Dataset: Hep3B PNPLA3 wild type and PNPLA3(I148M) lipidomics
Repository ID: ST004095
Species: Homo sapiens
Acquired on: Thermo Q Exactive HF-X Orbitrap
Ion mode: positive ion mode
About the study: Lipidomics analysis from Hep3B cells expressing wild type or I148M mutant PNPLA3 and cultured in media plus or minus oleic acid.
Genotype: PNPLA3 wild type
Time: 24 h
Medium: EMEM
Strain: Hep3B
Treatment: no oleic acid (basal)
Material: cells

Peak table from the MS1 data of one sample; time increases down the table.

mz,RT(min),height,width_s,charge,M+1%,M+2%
367.3354,21.32,6.9e5,4,-,-,-
383.3668,21.33,2.4e6,4,1,36,-
1316.2057,21.33,2.3e6,7,-,-,-
697.5902,21.33,1.5e6,4,1,47,-
1341.2175,21.33,1.4e6,5,1,110,-
420.3181,21.33,1.1e6,5,-,-,-
987.8331,21.33,9.1e5,16,1,68,-
231.0932,21.33,6.6e5,14,-,-,-
724.5131,21.33,5.7e5,13,-,-,-
674.6179,21.33,5.2e5,8,-,-,-
1032.8941,21.35,1.7e6,5,1,65,-
383.3304,21.35,1.6e6,5,-,-,-
1753.6159,21.35,1.5e6,4,1,96,62
954.8486,21.35,1.3e6,5,1,83,-
452.3940,21.35,9.6e5,34,-,-,-
732.5497,21.35,8.5e5,22,-,-,-
1701.5837,21.35,8.2e5,7,1,108,-
663.6392,21.35,8.1e5,25,-,-,-
1819.6605,21.35,7.6e5,5,1,99,-
285.2422,21.35,7.5e5,14,-,-,-
537.5353,21.35,6.9e5,9,-,-,-
408.3680,21.35,6.9e5,26,-,-,-
615.4865,21.35,6.0e5,17,-,-,-
890.8172,21.36,3.3e6,5,1,69,-
939.7772,21.36,2.9e6,4,1,58,26
313.3211,21.36,1.9e6,228,-,-,-
935.8018,21.36,1.5e6,8,1,62,-
1367.2337,21.36,1.2e6,5,1,110,76
726.6906,21.36,9.6e5,81,-,-,-
679.6339,21.36,9.6e5,22,-,-,-
645.5813,21.36,8.8e5,4,1,54,-
1553.4179,21.36,7.3e5,4,-,-,-
1567.4327,21.36,7.0e5,7,1,116,-
1780.6324,21.36,6.0e5,4,-,-,-
1006.8785,21.38,4.3e6,5,1,74,-
974.8730,21.38,3.5e6,5,1,73,34
862.8211,21.38,3.2e6,4,1,56,-
961.8179,21.38,1.9e6,7,1,65,-
850.7845,21.38,1.6e6,22,1,73,-
1554.4189,21.38,1.2e6,4,1,48,-
876.8015,21.38,1.2e6,23,1,73,-
942.8484,21.38,1.1e6,4,1,83,-
760.5825,21.38,1.1e6,24,-,-,-
902.8179,21.38,1.1e6,18,1,59,-
747.6623,21.38,1.0e6,11,-,-,-
739.5748,21.38,9.4e5,7,-,-,-
589.5550,21.38,8.6e5,4,-,-,-
723.6011,21.39,5.8e6,81,1,50,14
619.5656,21.39,5.1e6,5,1,42,11
864.7990,21.39,3.5e6,4,1,59,-
1793.6470,21.39,1.4e6,5,1,110,-
1000.9008,21.39,9.4e5,26,1,74,-
617.5503,21.39,8.4e5,5,-,-,-
927.0431,21.39,5.9e5,4,-,-,-
745.6557,21.41,6.9e6,12,-,-,-
913.7617,21.41,5.0e6,6,1,69,23
591.5343,21.41,4.4e6,5,1,39,-
1727.6009,21.41,1.6e6,5,1,122,-
900.6880,21.41,1.5e6,4,1,55,-
885.0785,21.41,1.5e6,4,-,-,-
600.4679,21.41,1.2e6,173,-,-,-
703.6538,21.41,9.3e5,27,-,-,-
352.2456,21.41,9.2e5,25,-,-,-
886.0702,21.41,9.1e5,4,-,-,-
223.2039,21.41,7.0e5,5,-,-,-
1005.9606,21.41,6.1e5,4,-,-,-
716.6311,21.41,5.4e5,12,-,-,-
1767.6321,21.42,3.0e6,5,1,111,79
1034.9103,21.42,2.8e6,11,1,71,32
563.5390,21.42,2.1e6,5,1,28,-
556.4417,21.42,1.2e6,26,-,-,-
848.7697,21.42,5.4e5,7,-,-,-
836.8056,21.44,3.6e6,5,1,65,11
970.8791,21.44,3.3e6,12,1,72,-
1741.6175,21.44,1.7e6,4,1,155,89
271.1514,21.44,1.0e6,22,-,-,-
211.1327,21.44,7.4e5,25,-,-,-
659.5131,21.44,5.5e5,14,-,-,-
1065.9260,21.44,5.2e5,4,-,-,-
1716.6042,21.45,1.6e6,4,-,-,-
234.0970,21.45,8.9e5,24,-,-,-
922.8421,21.47,6.3e6,5,1,58,20
593.5499,21.47,6.1e6,5,1,38,10
565.5186,21.47,4.5e6,5,1,38,10
887.7463,21.47,3.6e6,5,1,65,31
1265.1869,21.47,2.0e6,4,1,82,-
700.6069,21.47,1.5e6,28,-,-,-
1504.4044,21.47,1.4e6,4,1,40,-
1005.8569,21.47,9.8e5,17,-,-,-
1503.4006,21.47,9.4e5,4,-,-,-
756.6647,21.47,9.4e5,4,-,-,-
1317.2183,21.47,8.6e5,4,1,83,-
874.3313,21.47,8.2e5,4,-,-,-
859.3988,21.47,7.7e5,6,-,-,-
381.3513,21.47,6.8e5,4,-,-,-
654.6181,21.48,3.5e6,5,1,55,-
980.8638,21.48,2.5e6,6,1,68,-
1593.4483,21.48,2.3e6,5,1,111,61
810.7908,21.48,1.5e6,5,1,46,-
996.8948,21.48,1.1e6,13,1,86,-
537.5243,21.48,8.8e5,4,-,-,-
680.6362,21.48,6.9e5,6,-,-,-
681.4825,21.48,6.1e5,18,-,-,-
1387.2092,21.50,1.1e6,5,-,-,-
233.2262,21.50,7.7e5,4,-,-,-
204.0977,21.50,6.9e5,18,-,-,-
765.5937,21.51,3.6e6,5,1,55,18
727.6382,21.51,2.6e6,5,1,46,-
800.6901,21.51,2.0e6,5,-,-,-
243.2108,21.51,2.0e6,5,-,-,-
801.6934,21.51,1.7e6,5,1,31,-
704.6302,21.51,1.6e6,226,-,-,-
287.2732,21.51,1.2e6,5,-,-,-
259.2419,21.51,1.1e6,5,-,-,-
273.2574,21.51,1.0e6,5,-,-,-
1028.9157,21.51,9.1e5,20,-,-,-
256.2633,21.51,9.0e5,19,-,-,-
916.9068,21.51,7.9e5,4,-,-,-
203.1794,21.51,7.4e5,7,-,-,-
786.7116,21.51,6.8e5,4,-,-,-
1685.5100,21.53,1.8e6,5,1,134,83
1476.2450,21.53,1.7e6,5,1,122,71
658.5955,21.53,1.6e6,55,-,-,-
979.8078,21.53,1.5e6,5,1,63,-
215.1795,21.53,1.4e6,6,-,-,-
257.2262,21.53,1.4e6,5,-,-,-
632.6343,21.53,1.4e6,5,1,51,-
1407.2645,21.53,9.7e5,5,1,98,57
247.2418,21.53,8.3e5,5,-,-,-
219.2106,21.53,7.3e5,5,-,-,-
201.1636,21.53,7.1e5,5,-,-,-
761.5862,21.53,5.6e5,13,-,-,-
790.5890,21.53,5.5e5,14,-,-,-
659.5968,21.54,5.6e6,5,1,38,-
1659.4955,21.54,5.0e6,5,1,131,87
963.8341,21.54,5.0e6,6,1,65,24
665.5981,21.54,4.8e6,57,-,-,-
683.6076,21.54,4.6e6,33,-,-,-
1014.9051,21.54,1.8e6,5,1,83,-
987.9010,21.54,1.5e6,14,-,-,-
658.5099,21.54,1.3e6,224,-,-,-
681.5953,21.54,7.4e5,16,-,-,-
546.2847,21.54,6.8e5,16,-,-,-
246.2426,21.54,5.7e5,21,-,-,-
999.9081,21.54,5.7e5,5,-,-,-
371.3152,21.54,5.5e5,15,-,-,-
953.7925,21.56,5.2e6,5,1,86,31
1356.2356,21.56,1.2e6,3,1,78,-
1497.3131,21.56,9.8e5,4,1,136,69
403.2325,21.56,7.9e5,18,-,-,-
1664.4508,21.56,7.7e5,4,1,153,-
708.6090,21.56,7.6e5,17,-,-,-
233.4688,21.56,5.7e5,4,-,-,-
1847.6932,21.57,5.6e6,4,1,106,70
974.9098,21.57,3.3e6,5,1,55,-
699.6027,21.57,3.2e6,82,-,-,-
631.5656,21.57,2.3e6,5,1,54,-
1873.7072,21.57,1.8e6,5,1,93,63
1633.4815,21.57,1.8e6,3,1,118,96
233.2181,21.57,9.1e5,5,-,-,-
717.6135,21.57,9.1e5,23,1,50,-
549.4866,21.57,8.8e5,5,-,-,-
233.2115,21.57,8.6e5,5,-,-,-
637.6233,21.57,8.0e5,22,-,-,-
716.5517,21.57,7.3e5,20,-,-,-
233.4625,21.57,6.8e5,4,-,-,-
924.5865,21.59,1.6e6,5,-,-,-
941.2535,21.59,1.5e6,6,-,-,-
925.5778,21.59,9.9e5,5,-,-,-
743.6776,21.59,8.5e5,21,-,-,-
688.6340,21.59,7.2e5,12,-,-,-
645.6295,21.59,5.5e5,15,-,-,-
703.6258,21.60,6.3e6,227,-,-,-
665.6549,21.60,4.0e6,255,-,-,-
967.8796,21.60,2.1e6,23,-,-,-
603.5346,21.60,1.9e6,4,-,-,-
214.3912,21.60,1.9e6,13,-,-,-
661.6107,21.60,1.2e6,9,-,-,-
1826.6394,21.60,1.1e6,7,1,152,107
713.6552,21.60,9.0e5,37,-,-,-
290.2686,21.60,7.4e5,21,-,-,-
504.0408,21.60,6.9e5,20,-,-,-
956.8636,21.62,5.9e6,4,1,65,-
948.8939,21.62,5.7e6,6,1,62,18
657.5928,21.62,3.3e6,57,-,-,-
914.8891,21.62,3.1e6,6,-,-,-
898.9119,21.62,3.1e6,6,-,-,-
899.9030,21.62,2.0e6,6,1,33,-
915.9048,21.62,1.9e6,5,-,-,-
908.9603,21.62,1.6e6,4,-,-,-
1018.9745,21.62,1.4e6,5,-,-,-
1034.9149,21.62,1.4e6,6,-,-,-
226.7143,21.62,1.3e6,6,-,-,-
226.9583,21.62,1.1e6,5,-,-,-
672.5253,21.62,8.3e5,60,-,-,-
1851.7076,21.62,8.3e5,4,-,-,-
226.9646,21.62,7.8e5,5,-,-,-
1800.6172,21.63,3.2e6,4,1,108,66
666.6002,21.63,2.2e6,16,-,-,-
226.7075,21.63,1.6e6,5,-,-,-
577.5187,21.65,6.1e6,5,1,39,-
540.4469,21.65,1.2e6,25,-,-,-
218.2112,21.65,8.1e5,29,-,-,-
512.3003,21.65,7.4e5,21,-,-,-
1775.6063,21.66,2.9e6,4,-,-,-
214.3880,21.66,2.3e6,5,-,-,-
701.6546,21.66,9.0e5,5,-,-,-
551.5029,21.67,5.9e6,5,1,35,-
922.8754,21.67,5.4e6,5,1,77,-
873.2380,21.67,4.2e6,4,-,-,-
888.5271,21.67,4.2e6,4,-,-,-
874.2278,21.67,2.7e6,4,-,-,-
889.5426,21.67,2.6e6,4,-,-,-
220.2037,21.67,1.5e6,5,-,-,-
881.3104,21.67,1.4e6,4,-,-,-
220.2102,21.67,1.4e6,4,-,-,-
220.4546,21.67,9.9e5,4,-,-,-
220.4607,21.67,9.3e5,4,-,-,-
1010.9106,21.69,3.8e6,5,1,88,-
512.4157,21.69,8.5e5,224,-,-,-
1991.9701,21.71,5.2e6,3,-,-,-
1338.2730,21.71,3.3e6,4,-,-,-
758.6806,21.71,2.7e6,5,-,-,-
1531.4327,21.71,2.3e6,5,1,136,75
383.3671,21.71,2.2e6,6,-,-,-
1352.2937,21.71,1.4e6,7,-,-,-
674.6707,21.72,3.1e6,4,-,-,-
1300.2621,21.72,3.1e6,5,-,-,-
680.6337,21.72,1.8e6,5,-,-,-
681.4833,21.72,9.3e5,38,-,-,-
256.2633,21.72,8.4e5,199,-,-,-
1354.2999,21.72,7.0e5,5,-,-,-
1309.2515,21.74,4.7e6,4,1,89,44
203.1793,21.74,3.5e6,5,1,24,-
261.2575,21.74,2.4e6,5,1,24,-
1951.8684,21.74,2.2e6,7,1,77,-
1331.2270,21.74,2.1e6,7,1,100,-
245.2261,21.74,1.6e6,6,-,-,-
255.2104,21.74,1.2e6,6,-,-,-
975.9034,21.74,7.5e5,8,-,-,-
686.6554,21.74,7.3e5,40,-,-,-
219.7665,21.74,7.2e5,4,-,-,-
314.2919,21.74,6.5e5,12,-,-,-
703.5398,21.74,5.8e5,10,-,-,-
215.1793,21.75,6.7e6,5,1,21,-
287.2730,21.75,6.3e6,5,-,-,-
229.1949,21.75,4.2e6,6,1,22,-
273.2573,21.75,4.1e6,6,-,-,-
367.2839,21.75,3.6e6,5,-,-,-
247.2418,21.75,3.6e6,6,1,27,-
217.1949,21.75,3.5e6,5,-,-,-
219.2106,21.75,3.3e6,6,-,-,-
201.1637,21.75,3.3e6,5,-,-,-
233.2262,21.75,3.2e6,5,1,21,-
299.2730,21.75,1.6e6,5,-,-,-
219.7604,21.75,1.4e6,4,-,-,-
386.3774,21.75,1.2e6,6,-,-,-
231.2106,21.75,1.0e6,4,-,-,-
207.2105,21.75,1.0e6,5,-,-,-
219.8720,21.75,9.7e5,5,-,-,-
368.2795,21.75,9.6e5,5,-,-,-
219.6491,21.75,8.6e5,4,-,-,-
219.2010,21.75,8.4e5,4,-,-,-
219.8777,21.75,7.0e5,4,-,-,-
509.4746,21.75,6.0e5,46,-,-,-
1302.2054,21.77,6.8e6,5,1,113,50
259.2418,21.77,5.2e6,6,1,24,-
371.4357,21.77,3.8e6,5,-,-,-
651.6068,21.77,1.9e6,5,-,-,-
218.9777,21.77,1.6e6,4,-,-,-
219.0893,21.77,1.3e6,4,-,-,-
235.2418,21.77,1.2e6,5,-,-,-
689.5628,21.77,1.1e6,6,-,-,-
218.8663,21.77,1.1e6,4,-,-,-
372.4471,21.77,9.8e5,5,-,-,-
221.2261,21.77,9.7e5,6,-,-,-
220.2139,21.77,9.4e5,5,-,-,-
1006.8600,21.77,8.3e5,27,-,-,-
219.0954,21.77,6.5e5,4,-,-,-
241.1949,21.77,6.2e5,4,-,-,-
1324.1819,21.78,3.7e6,5,1,99,-
746.6571,21.78,3.6e6,14,-,-,-
673.5881,21.78,2.7e6,5,1,52,-
1034.9099,21.78,1.7e6,8,-,-,-
724.6595,21.78,1.6e6,4,-,-,-
1353.2953,21.78,1.2e6,7,-,-,-
951.8350,21.78,9.6e5,4,-,-,-
403.2324,21.78,8.1e5,26,-,-,-
1028.9161,21.78,8.0e5,28,-,-,-
694.6494,21.79,7.0e6,6,1,59,24
419.3152,21.79,3.6e6,51,1,27,-
391.2835,21.79,1.7e6,19,-,-,-
338.3415,21.79,1.3e6,224,-,-,-
982.8788,21.79,9.5e5,4,-,-,-
665.4601,21.79,5.7e5,22,-,-,-
724.5146,21.79,5.5e5,23,-,-,-
1943.8200,21.81,5.6e6,4,1,158,-
998.9100,21.81,1.3e6,4,1,66,-
925.8184,21.81,1.2e6,5,1,90,-
381.3514,21.81,1.0e6,4,-,-,-
725.6082,21.81,8.9e5,27,-,-,-
1334.2500,21.81,8.4e5,8,-,-,-
659.5132,21.81,5.6e5,59,-,-,-
1300.2621,21.82,3.8e6,4,1,102,53
1276.1919,21.82,1.9e6,4,-,-,-
1062.9418,21.82,1.3e6,6,1,90,-
1005.8571,21.82,9.6e5,27,-,-,-
468.3893,21.82,7.2e5,84,-,-,-
663.4531,21.84,4.0e6,32,-,-,-
1036.9253,21.84,2.7e6,15,1,68,-
739.7033,21.84,1.1e6,22,1,51,-
1289.1323,21.84,6.5e5,5,-,-,-
701.5822,21.84,5.2e5,6,-,-,-
369.3238,21.85,5.5e6,5,-,-,-
369.3293,21.85,3.8e6,5,-,-,-
737.6952,21.85,2.0e6,4,1,66,-
288.2763,21.85,1.5e6,6,-,-,-
760.6729,21.85,1.4e6,42,-,-,-
369.2995,21.85,1.3e6,6,-,-,-
702.5382,21.85,1.0e6,194,-,-,-
644.4942,21.85,9.9e5,145,-,-,-
698.6443,21.85,9.5e5,5,-,-,-
684.6591,21.85,8.2e5,6,-,-,-
585.4763,21.85,6.1e5,16,-,-,-
647.5730,21.85,5.9e5,5,-,-,-
367.3355,21.85,5.5e5,8,-,-,-
1896.7441,21.87,4.5e6,5,1,156,-
210.3059,21.87,4.4e6,4,-,-,-
210.4174,21.87,3.3e6,4,-,-,-
1931.8178,21.87,3.2e6,6,1,159,109
210.1944,21.87,3.1e6,4,3,49,-
993.9360,21.87,2.9e6,5,1,80,33
313.2885,21.87,2.3e6,5,-,-,-
301.2887,21.87,2.0e6,10,-,-,-
210.3123,21.87,1.9e6,4,-,-,-
210.4238,21.87,1.5e6,4,-,-,-
210.2008,21.87,1.4e6,4,3,44,-
205.1950,21.87,1.4e6,4,-,-,-
707.6053,21.87,1.3e6,54,-,-,-
327.3044,21.87,1.2e6,4,-,-,-
285.2574,21.87,1.2e6,6,-,-,-
438.3788,21.87,1.1e6,222,-,-,-
625.5919,21.87,1.0e6,4,-,-,-
369.4104,21.87,9.4e5,11,-,-,-
394.3527,21.87,7.6e5,189,-,-,-
739.5733,21.87,7.1e5,21,1,54,-
743.6407,21.87,7.1e5,14,-,-,-
663.5475,21.87,6.1e5,4,-,-,-
297.2419,21.87,5.8e5,7,-,-,-
591.5704,21.87,5.6e5,8,-,-,-
210.6407,21.87,5.4e5,4,-,-,-
1272.1542,21.88,4.1e6,6,1,98,52
369.4824,21.88,1.4e6,12,-,-,-
1996.8591,21.88,1.3e6,4,1,61,-
1290.2072,21.88,1.2e6,4,1,79,60
853.8044,21.88,7.2e5,21,-,-,-
1034.9681,21.88,5.5e5,5,-,-,-
314.3243,21.88,5.3e5,21,-,-,-
751.6358,21.90,2.9e6,5,1,71,-
664.4566,21.90,2.1e6,29,-,-,-
680.4798,21.90,1.8e6,24,-,-,-
864.8378,21.90,1.7e6,8,1,61,-
723.5108,21.90,1.3e6,20,-,-,-
537.5353,21.90,7.8e5,199,-,-,-
1275.1690,21.90,6.5e5,6,-,-,-
1937.7778,21.90,5.4e5,5,-,-,-
1008.8951,21.91,3.0e6,4,1,83,-
729.6591,21.91,2.3e6,224,-,-,-
838.8214,21.91,1.3e6,4,1,65,-
1907.8097,21.91,9.6e5,4,-,-,-
1010.9097,21.93,6.1e6,11,-,-,-
1281.2181,21.93,1.7e6,8,1,115,62
628.4993,21.93,8.9e5,188,-,-,-
603.5342,21.93,8.3e5,4,-,-,-
1000.9075,21.93,7.5e5,7,-,-,-
687.6298,21.94,4.9e6,10,1,42,-
991.8647,21.94,4.7e6,4,1,74,26
1042.9346,21.94,1.9e6,5,1,77,31
1007.8400,21.94,1.5e6,4,1,64,-
1930.7762,21.94,1.2e6,3,-,-,-
981.8228,21.96,4.3e6,5,1,72,30
577.5185,21.96,2.7e6,5,1,45,-
1903.7566,21.96,2.5e6,4,1,125,-
1003.9442,21.96,1.5e6,5,1,38,-
952.2450,21.96,1.2e6,6,-,-,-
688.5202,21.96,7.7e5,52,-,-,-
825.7731,21.96,6.6e5,19,-,-,-
659.5988,21.96,6.0e5,14,-,-,-
1877.7410,21.97,2.1e6,6,1,117,88
1310.2531,21.97,2.0e6,4,1,57,-
969.6584,21.97,1.4e6,4,-,-,-
371.3682,21.97,1.1e6,4,-,-,-
970.6782,21.97,9.6e5,4,-,-,-
496.4207,21.97,9.6e5,174,-,-,-
953.2343,21.97,9.0e5,4,-,-,-
890.8524,21.97,7.8e5,11,1,87,-
397.3827,21.97,6.8e5,11,-,-,-
1939.7886,21.97,6.1e5,5,-,-,-
1076.9740,21.97,5.8e5,4,-,-,-
1948.8522,21.97,5.6e5,4,-,-,-
